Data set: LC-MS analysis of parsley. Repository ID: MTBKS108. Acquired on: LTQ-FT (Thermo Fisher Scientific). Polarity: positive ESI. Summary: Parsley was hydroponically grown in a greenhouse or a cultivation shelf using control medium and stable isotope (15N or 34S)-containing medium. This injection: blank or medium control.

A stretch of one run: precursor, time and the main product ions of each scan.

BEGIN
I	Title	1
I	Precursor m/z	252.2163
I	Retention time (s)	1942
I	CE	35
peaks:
118.0069,4
150.9676,2
189.0436,4
207.1416,100
210.9529,29
224.0931,5
228.9047,7
232.0345,3
233.9108,21
234.9152,3
END

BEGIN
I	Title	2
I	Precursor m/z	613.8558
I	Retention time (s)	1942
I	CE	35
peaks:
269.2032,100
357.1738,46
481.5060,61
517.6760,39
521.4256,87
568.3704,100
577.9318,67
END

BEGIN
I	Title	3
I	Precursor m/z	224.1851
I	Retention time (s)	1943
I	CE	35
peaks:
165.0301,3
177.8327,3
181.9855,4
182.9337,88
200.8175,5
207.0492,100
208.1182,9
END

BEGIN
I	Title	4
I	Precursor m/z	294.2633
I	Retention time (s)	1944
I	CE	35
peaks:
249.0483,100
275.9426,5
END

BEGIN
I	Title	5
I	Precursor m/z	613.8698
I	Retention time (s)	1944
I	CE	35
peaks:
355.1597,40
357.0840,49
481.9079,50
484.7603,35
531.7898,100
567.9291,95
572.2419,61
573.0374,48
595.3180,74
596.6754,96
END

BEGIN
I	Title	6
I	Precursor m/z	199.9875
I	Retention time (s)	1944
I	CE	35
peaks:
83.8991,2
111.0294,3
158.9032,100
182.1156,3
183.0381,3
END

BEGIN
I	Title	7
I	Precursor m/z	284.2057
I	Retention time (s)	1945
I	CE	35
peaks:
239.1181,100
266.2567,5
267.1500,3
END

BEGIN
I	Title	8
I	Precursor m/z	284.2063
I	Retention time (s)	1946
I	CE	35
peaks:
239.1024,100
266.2825,7
END

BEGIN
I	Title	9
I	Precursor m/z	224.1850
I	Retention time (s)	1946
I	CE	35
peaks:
165.0354,3
177.9858,3
182.8999,86
200.7936,6
206.2166,11
207.1027,100
208.0015,8
END

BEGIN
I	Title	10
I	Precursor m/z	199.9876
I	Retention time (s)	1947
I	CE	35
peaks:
97.0820,3
111.0671,2
112.0401,2
158.8560,100
182.1371,5
183.1029,2
END

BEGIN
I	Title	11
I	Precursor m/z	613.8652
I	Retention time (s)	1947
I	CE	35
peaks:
357.3514,100
572.8084,57
END

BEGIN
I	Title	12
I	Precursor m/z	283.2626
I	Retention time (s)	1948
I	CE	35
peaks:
94.8984,27
108.9962,11
121.0566,13
123.0524,8
135.1070,14
137.1043,9
149.1558,12
163.0669,10
247.2729,36
265.1938,100
END

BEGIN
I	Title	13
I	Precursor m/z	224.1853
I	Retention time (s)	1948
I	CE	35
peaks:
178.0071,4
182.9312,72
201.0032,4
207.0469,100
208.0401,11
END

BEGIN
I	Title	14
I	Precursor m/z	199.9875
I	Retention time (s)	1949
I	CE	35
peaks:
158.8898,100
183.0448,2
END

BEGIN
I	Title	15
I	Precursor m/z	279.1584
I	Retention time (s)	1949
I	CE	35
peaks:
148.9918,29
166.9164,6
204.9823,100
219.1560,4
237.9327,8
243.2486,7
261.1998,9
END

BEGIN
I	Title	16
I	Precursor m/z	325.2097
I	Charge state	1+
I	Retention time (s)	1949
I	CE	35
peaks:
212.0680,2
213.1762,4
268.1555,35
269.2288,100
278.8989,2
279.9928,6
283.0146,3
307.2263,2
END

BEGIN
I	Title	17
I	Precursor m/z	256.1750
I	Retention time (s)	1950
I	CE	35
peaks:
130.0933,2
238.2354,11
239.1709,100
END

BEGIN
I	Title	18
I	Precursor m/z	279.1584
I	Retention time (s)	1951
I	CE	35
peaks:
149.0216,34
166.9299,6
201.2172,3
204.8610,100
221.0501,2
237.7523,7
243.2659,3
261.1379,12
263.0534,3
END

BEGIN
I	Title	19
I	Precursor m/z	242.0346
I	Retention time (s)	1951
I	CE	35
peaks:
108.9682,6
120.9612,8
136.1484,5
177.0434,5
200.9960,100
205.2370,8
206.0341,8
223.0308,27
224.1565,28
224.9969,6
END

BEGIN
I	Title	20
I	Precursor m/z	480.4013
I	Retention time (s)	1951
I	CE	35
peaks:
264.0126,32
348.0173,21
374.4089,24
378.4379,24
423.9876,29
434.0539,98
434.8612,40
436.3637,24
450.0306,100
462.0199,54
END

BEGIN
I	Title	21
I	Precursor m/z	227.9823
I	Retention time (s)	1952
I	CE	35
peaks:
186.8913,100
209.0782,5
210.0473,5
END

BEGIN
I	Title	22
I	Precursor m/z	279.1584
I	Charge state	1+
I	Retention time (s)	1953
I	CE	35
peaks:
148.9887,22
166.9043,5
177.1101,2
204.8788,100
221.1783,2
223.0439,3
235.0644,3
237.9754,4
243.0619,5
261.2155,13
END

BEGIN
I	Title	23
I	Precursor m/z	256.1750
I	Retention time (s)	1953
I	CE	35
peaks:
130.0728,5
239.2067,100
END

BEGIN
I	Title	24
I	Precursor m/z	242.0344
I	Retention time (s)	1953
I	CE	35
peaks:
109.0924,6
149.0215,9
182.9125,6
195.9468,8
197.0284,6
200.9385,100
205.1261,14
223.2357,24
224.1142,45
225.1167,7
END

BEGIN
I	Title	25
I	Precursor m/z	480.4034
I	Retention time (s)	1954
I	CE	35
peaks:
210.1616,38
421.0142,46
462.0255,100
463.4116,47
END

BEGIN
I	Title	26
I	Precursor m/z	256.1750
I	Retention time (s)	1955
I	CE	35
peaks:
130.0279,6
131.0237,4
214.9575,5
238.1828,11
239.1927,100
END

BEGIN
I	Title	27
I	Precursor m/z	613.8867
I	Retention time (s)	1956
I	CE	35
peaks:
272.4024,100
436.0331,90
590.6186,64
595.6666,59
END

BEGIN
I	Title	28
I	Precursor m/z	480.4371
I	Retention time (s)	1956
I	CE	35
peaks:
283.2198,47
371.2287,16
374.4222,25
381.1374,18
437.1357,64
442.0177,24
445.0008,37
457.8156,32
462.0811,100
463.1344,42
END

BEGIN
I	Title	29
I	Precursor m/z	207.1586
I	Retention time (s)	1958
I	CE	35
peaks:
88.9433,23
100.9587,2
106.9484,2
133.0476,44
145.0342,32
151.0553,100
166.0176,3
189.1264,9
END

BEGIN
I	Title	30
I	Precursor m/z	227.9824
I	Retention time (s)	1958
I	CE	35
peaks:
108.9248,2
186.9209,100
191.0886,4
209.1712,6
210.0426,9
210.9904,3
END

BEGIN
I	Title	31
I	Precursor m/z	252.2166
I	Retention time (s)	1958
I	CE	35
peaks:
151.0120,5
193.1602,4
195.9826,4
206.2186,4
207.1056,100
210.9102,22
219.9083,3
229.0896,7
233.9225,12
234.9528,6
END

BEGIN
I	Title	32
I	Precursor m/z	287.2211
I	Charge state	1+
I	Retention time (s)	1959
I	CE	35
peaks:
111.0261,57
174.8163,100
184.0741,35
199.1881,61
201.0075,25
223.0543,27
225.0247,46
245.0299,49
246.0433,46
268.7923,49
END

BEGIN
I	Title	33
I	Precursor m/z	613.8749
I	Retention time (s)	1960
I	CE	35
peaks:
223.0186,25
349.2412,34
523.4633,33
570.9125,91
572.4752,28
583.1965,70
588.7444,100
595.3802,39
597.2086,35
END

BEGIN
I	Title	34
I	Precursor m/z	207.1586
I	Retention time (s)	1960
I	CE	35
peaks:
88.8777,21
118.9942,2
133.0742,53
144.9360,37
151.0689,100
165.1934,2
166.0018,3
179.1222,3
189.1079,9
END

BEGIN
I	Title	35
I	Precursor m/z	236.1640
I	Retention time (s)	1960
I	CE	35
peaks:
151.0134,10
166.0394,100
180.0876,2
221.1143,2
END

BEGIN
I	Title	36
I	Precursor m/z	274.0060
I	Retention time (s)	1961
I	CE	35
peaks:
105.0181,20
109.1110,14
149.1443,41
177.1514,16
203.1681,21
217.2513,16
233.0819,26
255.1667,29
256.1507,100
257.0045,13
END

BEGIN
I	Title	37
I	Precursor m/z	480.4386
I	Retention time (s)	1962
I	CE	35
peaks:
381.4529,81
437.0674,40
462.1037,100
462.8755,53
END

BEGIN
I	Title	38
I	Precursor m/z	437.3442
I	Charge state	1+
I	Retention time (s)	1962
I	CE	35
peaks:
287.1243,5
391.3125,25
392.1554,100
418.8448,2
421.2108,3
END

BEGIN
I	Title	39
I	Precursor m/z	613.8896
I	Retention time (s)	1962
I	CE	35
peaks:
356.9297,23
369.9641,25
467.1924,28
510.9434,46
535.9362,56
579.1280,21
596.0186,100
596.9069,27
END

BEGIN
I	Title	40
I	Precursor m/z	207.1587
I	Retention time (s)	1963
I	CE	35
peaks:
88.9546,22
133.0379,45
145.0604,30
150.9749,100
166.0181,2
189.0916,8
END

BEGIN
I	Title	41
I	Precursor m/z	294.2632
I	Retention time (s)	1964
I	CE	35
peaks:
249.0641,100
252.8344,4
275.9984,4
END

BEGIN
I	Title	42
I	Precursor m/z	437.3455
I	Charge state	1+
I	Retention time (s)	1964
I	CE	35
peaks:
146.1430,2
279.9703,4
390.9405,15
392.0049,100
395.8758,6
413.9828,2
419.1770,5
428.8341,3
END

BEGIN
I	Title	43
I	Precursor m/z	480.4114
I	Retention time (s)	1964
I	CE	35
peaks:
209.0715,48
363.3840,100
409.0816,43
422.2223,96
438.7420,28
453.0607,22
469.9200,26
471.1869,72
END

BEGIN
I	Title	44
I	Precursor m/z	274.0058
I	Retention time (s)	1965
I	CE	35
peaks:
121.0362,100
134.9873,57
149.1234,50
174.9913,43
177.1589,46
203.9665,55
211.1920,81
222.8629,46
230.1726,50
239.1326,54
END

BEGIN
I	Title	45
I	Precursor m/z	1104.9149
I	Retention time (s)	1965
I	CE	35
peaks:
1006.4357,47
1030.6274,100
1089.5372,50
END

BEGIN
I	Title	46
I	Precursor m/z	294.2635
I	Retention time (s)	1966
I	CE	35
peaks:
172.9767,3
231.0213,2
249.1026,100
252.9575,4
276.1077,3
END

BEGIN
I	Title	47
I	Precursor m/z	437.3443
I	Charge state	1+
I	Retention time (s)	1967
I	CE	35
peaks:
149.0362,3
278.1302,2
377.8629,3
379.1947,4
391.2705,30
392.1679,100
395.9336,8
418.7798,5
420.1602,7
END

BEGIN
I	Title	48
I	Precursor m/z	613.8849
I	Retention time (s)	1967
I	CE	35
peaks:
223.0667,31
357.0431,39
568.0704,38
578.1328,100
586.7900,35
596.6105,70
END

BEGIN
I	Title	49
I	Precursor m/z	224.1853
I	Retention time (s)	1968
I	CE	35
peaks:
164.9994,3
178.0363,4
182.9467,70
200.8882,5
204.0195,2
206.0139,12
207.0673,100
208.0846,10
END

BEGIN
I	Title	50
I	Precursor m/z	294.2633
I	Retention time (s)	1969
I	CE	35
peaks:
193.2104,2
230.9751,3
249.1217,100
275.9368,2
277.0273,3
END

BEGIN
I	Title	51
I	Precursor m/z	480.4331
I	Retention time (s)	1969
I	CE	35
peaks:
357.0588,15
374.4313,14
426.0907,26
439.0740,39
442.7541,63
461.8664,68
462.9464,100
464.9260,18
END

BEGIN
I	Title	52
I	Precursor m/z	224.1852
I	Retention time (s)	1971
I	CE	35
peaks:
178.1118,5
182.8876,83
200.9743,5
207.0617,100
208.0820,7
END

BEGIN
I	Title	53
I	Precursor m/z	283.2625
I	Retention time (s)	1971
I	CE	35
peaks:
95.0015,10
96.9741,11
109.0173,9
121.0027,9
123.0172,7
135.0593,15
149.0807,13
177.2117,7
247.2338,48
265.1998,100
END

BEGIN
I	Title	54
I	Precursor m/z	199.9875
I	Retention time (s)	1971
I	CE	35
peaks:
98.0272,2
112.1156,3
158.9219,100
182.1450,3
183.0445,2
END

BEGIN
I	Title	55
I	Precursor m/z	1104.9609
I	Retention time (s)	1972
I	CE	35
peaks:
1068.7708,100
END

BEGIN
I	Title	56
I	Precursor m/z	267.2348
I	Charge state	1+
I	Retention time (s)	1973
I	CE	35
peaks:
94.9697,11
109.0126,8
169.1034,12
175.2182,8
209.2451,11
211.1469,8
231.2354,17
249.0816,100
250.0302,35
250.9929,11
END

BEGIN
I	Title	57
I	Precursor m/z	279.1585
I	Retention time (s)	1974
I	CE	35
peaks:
95.0184,3
149.0442,23
166.9269,5
203.1290,3
204.8249,100
232.9959,2
243.1458,3
261.1748,11
END

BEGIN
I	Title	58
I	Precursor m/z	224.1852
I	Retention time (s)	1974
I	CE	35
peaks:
178.0582,5
179.0881,3
182.8550,87
200.8786,5
203.9930,4
206.1400,12
207.0550,100
208.0756,10
END

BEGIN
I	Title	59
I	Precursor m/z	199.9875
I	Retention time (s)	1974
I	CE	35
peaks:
80.8757,2
83.9608,2
111.1212,2
158.8217,100
182.0856,3
183.0345,3
END

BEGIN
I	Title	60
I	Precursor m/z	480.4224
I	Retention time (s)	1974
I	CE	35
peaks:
318.9629,37
378.9439,14
384.0063,23
406.0622,18
433.7309,27
436.0887,100
452.7296,17
461.5318,61
462.8657,82
END
